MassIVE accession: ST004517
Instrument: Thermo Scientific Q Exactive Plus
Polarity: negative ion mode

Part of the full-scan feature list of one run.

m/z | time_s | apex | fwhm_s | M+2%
361.2615 | 830 | 5.2e5 | 3 | -
635.3831 | 830 | 9.0e4 | 3 | -
301.1676 | 831 | 7.0e5 | 3 | 6
537.3310 | 831 | 6.3e5 | 4 | 6
405.2878 | 831 | 4.2e5 | 3 | -
337.1447 | 831 | 3.4e5 | 3 | -
449.3144 | 831 | 3.1e5 | 3 | -
656.2540 | 831 | 3.0e5 | 2 | -
593.3729 | 831 | 2.1e5 | 3 | -
427.2835 | 831 | 2.1e5 | 4 | -
493.3402 | 831 | 2.0e5 | 4 | 14
576.3423 | 831 | 2.0e5 | 4 | -
410.2544 | 831 | 1.7e5 | 4 | -
339.1414 | 831 | 1.3e5 | 3 | -
449.2657 | 831 | 1.1e5 | 4 | -
249.1511 | 832 | 1.1e5 | 2 | -
853.2367 | 832 | 9.9e4 | 4 | -
251.9494 | 832 | 9.7e4 | 21 | -
442.2986 | 833 | 2.0e5 | 2 | -
298.0073 | 833 | 1.2e5 | 18 | -
917.2528 | 833 | 9.6e4 | 4 | -
475.3453 | 833 | 9.5e5 | 2 | 5
560.3621 | 833 | 1.1e5 | 3 | -
981.2509 | 833 | 1.0e5 | 5 | -
446.3299 | 834 | 3.1e5 | 2 | -
462.1830 | 834 | 2.2e5 | 4 | 9
563.3466 | 834 | 1.5e5 | 3 | -
507.2754 | 835 | 6.8e5 | 6 | 8
356.1884 | 835 | 1.9e5 | 2 | -
569.3358 | 835 | 1.4e5 | 4 | -
412.3453 | 836 | 6.2e5 | 3 | -
333.2220 | 836 | 5.0e5 | 6 | 29
365.2716 | 836 | 2.7e5 | 6 | -
144.9242 | 837 | 6.6e5 | 24 | -
384.2774 | 837 | 6.6e5 | 4 | -
399.1861 | 837 | 4.9e5 | 4 | -
478.2962 | 837 | 4.6e5 | 4 | -
380.2822 | 837 | 3.0e5 | 3 | -
689.4982 | 837 | 2.8e5 | 3 | -
362.2569 | 837 | 2.0e5 | 3 | -
